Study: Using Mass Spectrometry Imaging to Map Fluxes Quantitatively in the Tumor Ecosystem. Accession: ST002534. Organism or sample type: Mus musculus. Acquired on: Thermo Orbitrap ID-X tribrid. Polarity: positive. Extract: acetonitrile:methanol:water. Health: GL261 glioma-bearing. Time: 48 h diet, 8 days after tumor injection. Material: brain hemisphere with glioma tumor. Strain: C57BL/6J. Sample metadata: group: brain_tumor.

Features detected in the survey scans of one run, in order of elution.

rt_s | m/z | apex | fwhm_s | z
23 | 202.078 | 4.4e3 | 16 | -
35 | 102.128 | 5.1e4 | 8 | -
35 | 91.028 | 3.8e4 | 6 | -
35 | 121.966 | 1.7e4 | 8 | -
35 | 123.080 | 8.4e3 | 8 | -
35 | 93.039 | 8.2e3 | 10 | -
35 | 163.133 | 7.2e3 | 9 | -
35 | 123.964 | 6.6e3 | 6 | -
35 | 132.102 | 6.4e3 | 8 | -
35 | 95.060 | 5.7e3 | 8 | -
35 | 86.096 | 5.3e3 | 8 | -
35 | 80.037 | 4.2e3 | 9 | -
35 | 241.155 | 4.1e3 | 8 | -
35 | 126.091 | 3.3e3 | 8 | -
37 | 171.113 | 5.8e4 | 8 | -
37 | 212.092 | 5.6e4 | 6 | 1
37 | 239.139 | 5.3e4 | 9 | 1
37 | 104.037 | 4.7e4 | 26 | -
37 | 104.071 | 3.3e4 | 8 | -
37 | 146.980 | 3.3e4 | 8 | -
37 | 127.073 | 3.0e4 | 8 | -
37 | 80.049 | 2.9e4 | 9 | -
37 | 130.159 | 2.4e4 | 9 | -
37 | 136.062 | 1.9e4 | 9 | -
37 | 551.632 | 1.9e4 | 9 | 1
37 | 138.091 | 1.8e4 | 8 | -
37 | 88.112 | 1.4e4 | 9 | -
37 | 202.180 | 1.3e4 | 9 | -
37 | 203.086 | 1.2e4 | 9 | -
37 | 132.055 | 1.1e4 | 9 | -
37 | 332.331 | 9.9e3 | 9 | -
37 | 144.980 | 9.8e3 | 8 | -
37 | 90.021 | 9.5e3 | 8 | -
37 | 105.044 | 9.0e3 | 9 | -
37 | 83.060 | 8.7e3 | 9 | -
37 | 226.180 | 8.5e3 | 8 | -
37 | 691.599 | 8.5e3 | 7 | -
37 | 133.063 | 6.5e3 | 8 | -
37 | 206.154 | 4.4e3 | 8 | -
37 | 93.034 | 3.9e3 | 8 | -
37 | 222.149 | 3.7e3 | 8 | -
37 | 400.306 | 3.6e3 | 7 | -
37 | 194.117 | 3.1e3 | 8 | -
39 | 79.041 | 3.9e4 | 14 | -
39 | 194.085 | 3.0e4 | 9 | -
39 | 665.583 | 2.7e4 | 9 | 1
39 | 268.104 | 1.4e4 | 9 | -
39 | 145.133 | 8.9e3 | 9 | -
39 | 239.135 | 7.7e3 | 6 | -
39 | 171.149 | 5.5e3 | 9 | -
39 | 108.068 | 3.0e3 | 7 | -
41 | 814.559 | 5.0e4 | 9 | -
41 | 808.513 | 4.8e4 | 9 | -
41 | 522.597 | 7.3e3 | 9 | -
41 | 380.337 | 5.3e3 | 7 | -
41 | 151.061 | 4.1e3 | 7 | -
41 | 536.165 | 4.0e3 | 9 | -
46 | 121.101 | 5.0e4 | 10 | -
46 | 185.114 | 4.7e4 | 12 | -
47 | 329.268 | 5.3e4 | 13 | -
47 | 772.584 | 5.2e4 | 13 | -
47 | 91.054 | 4.9e4 | 8 | -
47 | 424.363 | 4.6e4 | 12 | -
49 | 778.538 | 5.0e4 | 20 | -
49 | 87.176 | 3.9e4 | 12 | -
49 | 449.360 | 3.7e4 | 13 | -
49 | 190.396 | 3.5e4 | 10 | -
49 | 71.084 | 2.7e4 | 13 | -
51 | 816.645 | 5.3e4 | 15 | -
51 | 304.175 | 5.0e4 | 12 | -
51 | 352.320 | 4.9e4 | 15 | -
51 | 184.073 | 4.8e4 | 17 | -
51 | 98.984 | 4.1e4 | 10 | -
51 | 106.052 | 2.1e4 | 24 | -
52 | 105.045 | 5.7e4 | 35 | -
52 | 301.164 | 5.3e4 | 8 | -
52 | 436.254 | 4.5e4 | 12 | -
54 | 720.590 | 5.4e4 | 12 | -
54 | 532.384 | 5.3e4 | 18 | -
54 | 226.180 | 5.3e4 | 8 | -
54 | 264.180 | 4.9e4 | 8 | -
54 | 719.577 | 3.8e4 | 22 | -
54 | 400.306 | 3.5e4 | 12 | -
54 | 123.080 | 2.2e4 | 10 | -
56 | 416.206 | 5.5e4 | 12 | -
56 | 91.054 | 4.6e4 | 12 | -
56 | 135.080 | 4.5e4 | 10 | -
56 | 652.411 | 4.5e4 | 10 | -
56 | 397.201 | 4.3e4 | 15 | -
56 | 530.324 | 2.5e4 | 10 | -
56 | 97.065 | 2.5e4 | 9 | -
57 | 464.313 | 5.3e4 | 12 | -
57 | 114.066 | 5.3e4 | 19 | -
57 | 466.329 | 4.4e4 | 12 | -
57 | 546.355 | 2.2e4 | 9 | -
59 | 550.629 | 5.9e4 | 16 | -
59 | 444.368 | 3.3e4 | 7 | -
59 | 202.180 | 1.9e4 | 12 | -
61 | 442.353 | 5.8e4 | 7 | -
61 | 438.298 | 5.7e4 | 10 | -
